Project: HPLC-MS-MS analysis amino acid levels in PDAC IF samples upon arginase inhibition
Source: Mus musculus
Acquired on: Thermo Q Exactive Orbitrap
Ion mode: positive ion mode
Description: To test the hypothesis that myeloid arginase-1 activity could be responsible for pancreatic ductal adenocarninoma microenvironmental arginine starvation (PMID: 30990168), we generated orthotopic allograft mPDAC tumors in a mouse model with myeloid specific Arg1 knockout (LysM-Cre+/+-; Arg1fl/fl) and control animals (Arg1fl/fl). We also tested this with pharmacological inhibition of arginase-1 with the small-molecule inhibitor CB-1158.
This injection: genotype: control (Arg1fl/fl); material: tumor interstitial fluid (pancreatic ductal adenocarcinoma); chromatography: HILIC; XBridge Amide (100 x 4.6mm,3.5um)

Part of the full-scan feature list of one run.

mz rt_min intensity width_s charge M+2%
268.8367 9.24 5.9e4 7 - -
334.8734 9.26 7.6e5 13 - -
277.1028 9.26 7.2e5 12 - -
264.9275 9.26 6.9e5 16 - -
62.0602 9.26 6.7e5 30 - -
310.8468 9.26 6.6e5 12 - -
96.9276 9.26 6.5e5 13 - -
151.9509 9.26 6.2e5 16 - -
392.9056 9.26 4.4e5 14 - -
310.8188 9.26 4.3e5 9 - -
362.9041 9.26 4.3e5 13 - -
315.0585 9.26 4.0e5 12 - -
284.8724 9.26 2.3e5 13 - -
336.8714 9.26 2.3e5 13 - -
408.8230 9.26 2.1e5 13 - -
274.8520 9.26 2.0e5 14 - -
210.9403 9.26 2.0e5 19 - -
138.9319 9.26 1.9e5 7 - -
373.0287 9.26 1.8e5 12 - -
338.9756 9.26 1.7e5 10 - -
490.8825 9.26 1.5e5 12 - -
248.8960 9.26 1.3e5 14 - -
460.8807 9.26 1.3e5 10 - -
320.9533 9.26 1.3e5 13 - -
266.1231 9.26 1.2e5 12 - -
180.9662 9.26 1.1e5 16 - -
167.9647 9.26 1.1e5 14 - -
364.9017 9.26 1.1e5 12 - -
263.9432 9.26 1.1e5 12 - -
384.8649 9.26 1.1e5 12 - -
153.9491 9.26 9.9e4 14 - -
442.8701 9.26 8.7e4 12 - -
376.8245 9.26 7.9e4 6 - -
436.9527 9.26 7.2e4 12 - -
233.9865 9.26 6.7e4 14 - -
179.9822 9.26 6.5e4 14 - -
200.9875 9.26 6.0e4 10 - -
374.8080 9.26 6.0e4 7 - -
428.9256 9.26 5.2e4 7 - -
165.9665 9.29 6.1e5 17 - -
208.0133 9.29 2.3e5 16 - -
353.0142 9.29 2.2e5 9 - -
136.9242 9.29 1.9e5 14 - -
410.9846 9.29 1.9e5 10 - -
212.8700 9.29 1.8e5 14 - -
136.9954 9.29 1.7e5 13 - -
116.8907 9.29 1.7e5 17 - -
266.9253 9.29 1.6e5 13 - -
390.9695 9.29 1.4e5 9 - -
347.9044 9.29 9.3e4 12 - -
146.9801 9.29 8.5e4 27 - -
472.8036 9.29 8.1e4 10 - -
280.8649 9.29 7.6e4 12 - -
361.9199 9.29 5.7e4 9 - -
239.9164 9.29 5.5e4 9 - -
234.9045 9.31 7.0e5 13 - -
168.9486 9.31 6.0e5 17 - -
136.9471 9.31 5.7e5 19 - -
136.9317 9.31 3.8e5 19 - -
416.8551 9.31 3.6e5 12 - -
136.9502 9.31 3.3e5 10 - -
406.8258 9.31 3.1e5 12 - -
222.8993 9.31 2.7e5 13 - -
432.8504 9.31 2.6e5 13 - -
234.9328 9.31 2.5e5 13 - -
136.9579 9.31 2.4e5 19 - -
470.8051 9.31 2.3e5 12 - -
138.9334 9.31 2.1e5 13 - -
192.9063 9.31 1.6e5 13 - -
234.8975 9.31 1.4e5 10 - -
180.8713 9.31 1.4e5 16 - -
418.8528 9.31 1.4e5 12 - -
98.0002 9.31 1.3e5 30 - -
140.9423 9.31 1.1e5 16 - -
236.9025 9.31 1.1e5 9 - -
312.8444 9.31 1.1e5 13 - -
215.0306 9.31 1.1e5 10 - -
164.9348 9.31 6.7e4 16 - -
140.9172 9.31 6.6e4 13 - -
148.0965 9.31 6.0e4 25 - -
294.8446 9.31 4.7e4 10 - -
434.8663 9.34 5.6e5 12 1 -
196.9610 9.34 4.2e5 19 - -
210.8724 9.34 3.6e5 13 - -
124.9226 9.34 2.5e5 16 - -
77.9262 9.34 2.1e5 10 - -
182.8880 9.34 1.7e5 16 - -
193.9978 9.34 1.6e5 17 - -
191.9820 9.34 1.4e5 17 - -
139.9146 9.34 1.1e5 16 - -
394.9034 9.34 9.0e4 14 - -
198.9594 9.34 5.9e4 15 - -
197.9960 9.34 5.9e4 13 - -
244.9013 9.34 5.1e4 7 - -
167.9540 9.36 1.8e5 16 - -
83.2221 9.36 1.1e5 12 - -
137.6894 9.36 9.5e4 17 - -
309.1287 9.36 9.2e4 16 - -
169.9735 9.36 8.3e4 14 - -
200.0116 9.36 7.1e4 9 - -
416.8738 9.36 6.9e4 10 - -
342.0345 9.36 5.4e4 9 - -
178.8794 9.36 5.2e4 13 - -
418.8922 9.38 4.9e5 7 - -
400.8811 9.38 3.7e5 7 - -
294.8727 9.38 3.6e5 9 - -
438.8575 9.38 3.4e5 9 - -
346.9301 9.38 3.2e5 9 - -
276.9079 9.38 2.9e5 9 - -
454.8317 9.38 2.4e5 9 - -
390.8521 9.38 2.3e5 7 - -
376.9317 9.38 2.0e5 9 - -
138.9324 9.38 1.9e5 17 - -
358.8529 9.38 1.9e5 9 - -
392.8493 9.38 1.4e5 10 - -
488.8288 9.38 1.4e5 10 - -
444.9066 9.38 1.3e5 6 - -
136.1966 9.38 1.2e5 7 - -
490.8262 9.38 1.0e5 9 - -
290.9638 9.38 8.7e4 10 - -
79.9869 9.38 8.7e4 10 - -
348.9282 9.38 7.4e4 6 - -
292.8750 9.41 6.4e5 10 - -
320.9153 9.41 6.3e5 10 - -
126.1024 9.41 4.4e5 36 - -
248.9534 9.41 3.8e5 11 - -
318.8987 9.41 3.1e5 9 - -
482.8849 9.41 2.0e5 10 - -
472.8558 9.41 1.8e5 6 - -
225.0255 9.41 1.3e5 9 - -
376.8754 9.41 1.1e5 9 - -
79.2286 9.41 1.0e5 9 - -
270.9144 9.41 9.4e4 16 - -
194.9663 9.41 8.8e4 9 - -
440.8553 9.41 8.7e4 6 - -
206.9254 9.41 8.6e4 11 - -
121.9156 9.41 8.3e4 14 - -
165.9874 9.41 7.1e4 13 - -
222.9392 9.43 4.9e5 10 - -
384.9068 9.43 3.8e5 10 - -
84.9112 9.43 3.7e5 29 - -
402.9181 9.43 2.0e5 10 - -
342.8784 9.43 1.7e5 9 - -
135.9770 9.43 1.4e5 17 - -
216.0143 9.43 1.0e5 12 - -
247.9694 9.43 8.5e4 10 - -
136.1956 9.43 7.7e4 17 - -
137.6912 9.43 6.7e4 10 - -
204.9273 9.45 6.2e5 11 - -
96.9217 9.45 5.8e5 16 - -
162.8992 9.45 5.5e5 11 - -
330.9563 9.45 4.3e5 10 - -
422.8837 9.45 4.2e5 9 - -
120.9612 9.45 3.9e5 11 - -
278.8988 9.45 3.2e5 7 - -
374.8780 9.45 2.5e5 9 - -
149.9927 9.45 2.5e5 17 - -
302.9261 9.45 2.5e5 10 - -
122.9453 9.45 2.4e5 14 - -
466.9104 9.45 2.3e5 10 - -
288.9282 9.45 2.0e5 10 - -
278.9550 9.45 2.0e5 10 - -
484.9223 9.45 1.6e5 7 - -
360.9571 9.45 1.4e5 16 - -
456.8806 9.45 1.3e5 7 - -
194.8986 9.45 1.3e5 11 - -
192.0395 9.45 1.2e5 10 - -
203.1014 9.45 9.2e4 10 - -
438.9134 9.45 8.6e4 14 - -
196.8959 9.45 7.4e4 9 - -
424.8820 9.45 6.2e4 6 - -
320.9742 9.45 6.1e4 7 - -
406.9096 9.48 6.0e5 10 - -
276.9010 9.48 5.2e5 13 - -
106.9505 9.48 3.8e5 16 - -
304.9416 9.48 2.6e5 11 - -
86.9086 9.48 1.8e5 33 - -
326.9049 9.48 1.8e5 13 - -
412.9592 9.48 1.7e5 8 - -
466.9306 9.48 1.4e5 7 - -
232.9585 9.48 1.3e5 16 - -
75.2352 9.48 1.2e5 11 - -
163.9906 9.48 1.2e5 13 - -
360.9017 9.48 1.1e5 13 - -
176.0083 9.48 9.5e4 11 - -
482.9046 9.48 8.6e4 9 - -
80.9867 9.48 7.0e4 23 - -
188.9533 9.50 5.5e5 16 - -
368.9331 9.50 4.6e5 11 - -
450.9365 9.50 2.8e5 13 - -
488.9127 9.50 2.1e5 11 - -
98.9187 9.50 1.9e5 14 - -
178.9248 9.50 1.7e5 17 - -
152.9747 9.50 1.5e5 17 - -
442.9049 9.50 1.3e5 11 - -
178.0237 9.50 1.2e5 6 - -
243.9953 9.50 1.0e5 6 - -
80.9537 9.50 9.4e4 14 - -
314.9824 9.53 7.2e5 17 - -
232.9796 9.53 5.2e5 13 - -
262.9250 9.53 3.1e5 14 - -
286.9517 9.53 2.9e5 14 - -
358.9040 9.53 2.6e5 10 - -
146.9254 9.53 2.1e5 13 - -
440.9071 9.53 1.7e5 8 - -
494.9621 9.53 1.0e5 7 - -
196.8776 9.53 6.4e4 9 - -
260.9277 9.55 7.9e5 18 - -
424.9331 9.55 3.1e5 13 - -
265.1115 9.55 2.9e5 11 - -
426.9300 9.55 1.5e5 11 - -
344.9274 9.55 1.3e5 10 - -
231.9956 9.55 9.6e4 8 - -
434.9618 9.57 6.1e5 14 - -
202.9791 9.57 6.0e5 16 - -
472.9390 9.57 5.0e5 11 - -
342.9301 9.57 3.3e5 16 - -
396.9849 9.57 2.7e5 14 - -
104.9787 9.57 2.2e5 10 - -
71.2418 9.57 2.2e5 16 - -
105.0457 9.57 1.6e5 9 - -
478.9878 9.57 1.5e5 13 - -
148.0844 9.57 1.3e5 10 - -
187.0695 9.57 1.2e5 20 - -
91.7423 9.57 1.1e5 21 - -
202.9344 9.57 1.0e5 11 - -
202.9499 9.57 9.3e4 9 - -
202.9440 9.57 8.7e4 16 - -
386.9440 9.57 8.7e4 10 - -
62.9818 9.60 4.5e5 11 - -
146.0120 9.60 2.2e5 6 - -
186.9739 9.60 1.4e5 31 - -
180.9785 9.60 1.0e5 10 - -
406.9671 9.60 9.4e4 28 - -
104.4926 9.62 1.1e5 10 - -
269.0383 9.62 9.1e4 10 - -
186.9834 9.64 7.7e5 22 - -
146.0242 9.64 2.5e5 21 - -
451.9793 9.64 2.2e5 14 - -
136.0061 9.64 1.6e5 45 - -
271.0649 9.64 1.6e5 13 - -
284.0092 9.64 1.2e5 18 - -
62.4860 9.64 6.9e4 22 - -
269.0218 9.67 4.2e5 24 - -
106.0392 9.67 2.6e5 36 - -
229.0249 9.67 2.6e5 28 - -
105.0381 9.67 2.1e5 15 - -
132.0031 9.67 1.7e5 45 - -
337.9886 9.67 1.7e5 24 - -
216.9844 9.67 1.6e5 16 - -
104.9627 9.67 1.5e5 48 - -
351.0359 9.67 1.5e5 29 - -
190.0023 9.67 1.5e5 28 - -
269.1163 9.67 1.1e5 39 - -
164.0291 9.69 2.0e5 46 - -
149.0184 9.69 1.3e5 36 - -
187.0230 9.71 2.9e5 17 - -
78.0314 9.71 2.2e5 42 - -
105.0017 9.71 1.8e5 15 - -
105.0208 9.71 1.6e5 27 - -
64.0098 9.71 1.4e5 27 - -
64.0334 9.71 9.3e4 20 - -
62.9819 9.74 6.6e5 8 - -
104.9845 9.74 3.3e5 10 - -
186.9775 9.74 2.9e5 34 - -
105.0295 9.74 2.2e5 8 - -
272.0060 9.74 2.2e5 35 - -
104.9554 9.74 1.9e5 27 - -
187.0176 9.74 1.7e5 28 - -
187.0634 9.74 1.5e5 38 - -
269.1516 9.74 1.4e5 10 - -
229.1405 9.76 2.5e5 38 - -
187.0841 9.76 1.8e5 28 - -
188.1920 9.76 1.8e5 28 - -
185.8093 9.76 1.5e5 30 - -
105.4953 9.76 1.4e5 39 - -
266.9550 9.76 1.3e5 13 - -
104.4928 9.76 1.3e5 13 - -
105.0104 9.76 1.0e5 29 - -
89.9680 9.76 5.9e4 22 - -
463.0142 9.78 3.5e5 38 - -
306.9533 9.78 3.3e5 39 - -
65.0129 9.78 2.7e5 43 - -
328.9530 9.78 2.6e5 36 - -
120.0031 9.78 2.4e5 28 - -
298.0241 9.78 2.4e5 24 - -
166.0166 9.78 2.1e5 45 - -
147.0157 9.78 2.1e5 18 - -
492.9586 9.78 1.6e5 41 - -
216.0217 9.78 1.6e5 41 - -
108.2496 9.78 1.5e5 38 - -
134.0187 9.81 5.9e5 45 - -
381.0114 9.81 5.6e5 25 - -
67.2484 9.81 4.7e5 41 - -
87.7489 9.81 2.3e5 38 - -
160.0343 9.81 2.1e5 46 - -
123.0027 9.81 1.8e5 32 - -
156.0766 9.81 1.2e5 7 - -
62.4864 9.81 9.0e4 24 - -
344.9279 9.81 8.7e4 7 - -
174.0137 9.81 7.5e4 15 - -
62.9819 9.83 7.6e5 6 - -
105.0041 9.83 4.5e5 11 - -
104.9989 9.83 3.0e5 39 - -
283.0184 9.83 1.4e5 17 - -
146.0132 9.85 2.9e5 41 - -
104.9789 9.85 2.6e5 4 - -
136.0480 9.85 1.7e5 59 - -
268.9786 9.88 7.7e5 35 - -
104.9873 9.88 6.9e5 18 - -
146.0248 9.88 3.0e5 41 - -
162.0499 9.88 2.2e5 43 - -
176.0292 9.88 1.9e5 24 - -
203.2230 9.88 1.1e5 10 - -
492.9411 9.90 3.6e5 38 - -
304.9998 9.90 2.7e5 14 - -
187.0134 9.90 2.6e5 30 - -
105.0001 9.90 2.2e5 42 - -
268.9491 9.90 2.1e5 20 - -
241.0310 9.90 1.6e5 18 - -
63.9982 9.90 7.6e4 41 - -
68.0924 9.90 5.8e4 21 - -
187.0066 9.95 6.9e5 22 - -
350.9179 9.95 3.0e5 41 - -
176.0657 9.95 2.5e5 48 - -
206.0395 9.95 1.8e5 46 - -
268.8458 9.95 1.7e5 31 - -
186.9270 9.95 1.5e5 13 - -
293.0083 9.95 1.3e5 13 - -
409.9625 9.95 1.0e5 17 - -
186.9656 9.97 2.9e5 18 - -
144.9846 9.97 2.2e5 41 - -
187.0658 9.97 1.1e5 21 - -
322.9691 9.97 8.1e4 21 - -
104.9734 9.99 7.0e4 20 - -
105.0295 10.02 2.3e5 12 - -
164.9478 10.02 2.1e5 52 - -
187.0191 10.02 1.9e5 14 - -
105.0026 10.02 1.6e5 15 - -
183.0827 10.02 1.1e5 34 - -
284.0094 10.02 1.1e5 15 - -
162.0757 10.02 8.8e4 7 - -
130.9577 10.02 8.6e4 33 - -
294.9631 10.04 1.3e5 32 - -
104.9807 10.06 3.2e5 39 - -
269.0525 10.06 1.5e5 10 - -
450.9572 10.06 1.4e5 44 - -
228.9919 10.06 1.3e5 38 - -
469.3280 10.06 8.4e4 21 - -
246.9329 10.09 7.4e5 45 - -
408.9592 10.09 6.4e5 41 - -
246.9506 10.09 6.1e5 49 - -
410.9559 10.09 2.0e5 44 - -
366.9503 10.09 1.1e5 21 - -
64.9775 10.09 9.3e4 38 - -
392.9338 10.09 8.3e4 10 - -
244.0524 10.09 7.4e4 8 - -
94.0526 10.09 5.4e4 14 - -
328.9353 10.11 6.4e5 39 - -
453.9807 10.11 6.1e5 20 - -
434.9835 10.11 5.7e5 20 - -
490.9621 10.11 4.4e5 46 - -
426.9865 10.11 3.2e5 44 - -
485.9852 10.11 2.7e5 31 - -
187.0140 10.11 1.7e5 14 - -
472.9961 10.11 1.7e5 32 - -
458.9443 10.11 1.4e5 28 - -
269.1484 10.11 1.2e5 7 - -
269.0303 10.11 1.1e5 7 - -
152.0220 10.11 8.5e4 13 - -
304.0072 10.11 8.0e4 23 - -
426.9302 10.11 7.8e4 23 - -
162.9507 10.13 5.2e5 52 - -
147.9979 10.13 2.5e5 31 - -
390.9932 10.13 2.3e5 18 - -
349.9959 10.13 1.9e5 27 - -
469.9543 10.13 1.0e5 13 - -
271.9727 10.13 9.7e4 11 - -
391.9392 10.13 7.0e4 20 - -
344.9841 10.16 4.8e5 42 - -
410.9385 10.16 4.0e5 46 - -
267.9929 10.16 3.7e5 31 - -
187.0261 10.16 2.3e5 14 - -
104.4928 10.16 1.5e5 13 - -
497.9662 10.16 1.5e5 24 - -
212.9719 10.16 1.1e5 27 - -
243.9651 10.16 1.1e5 24 - -
106.9505 10.16 6.3e4 17 - -
64.0176 10.18 3.4e5 18 - -
105.0050 10.18 2.6e5 7 - -
64.0186 10.18 2.6e5 6 - -
121.9743 10.18 1.9e5 23 - -
224.9509 10.18 1.7e5 44 - -
64.0193 10.18 1.5e5 6 - -
178.9927 10.18 8.3e4 27 - -
107.9667 10.20 6.5e4 27 - -
120.0807 10.20 5.7e4 20 - -
332.9517 10.23 2.8e5 23 - -
294.9383 10.23 2.4e5 26 - -
104.0083 10.23 1.6e5 47 - -
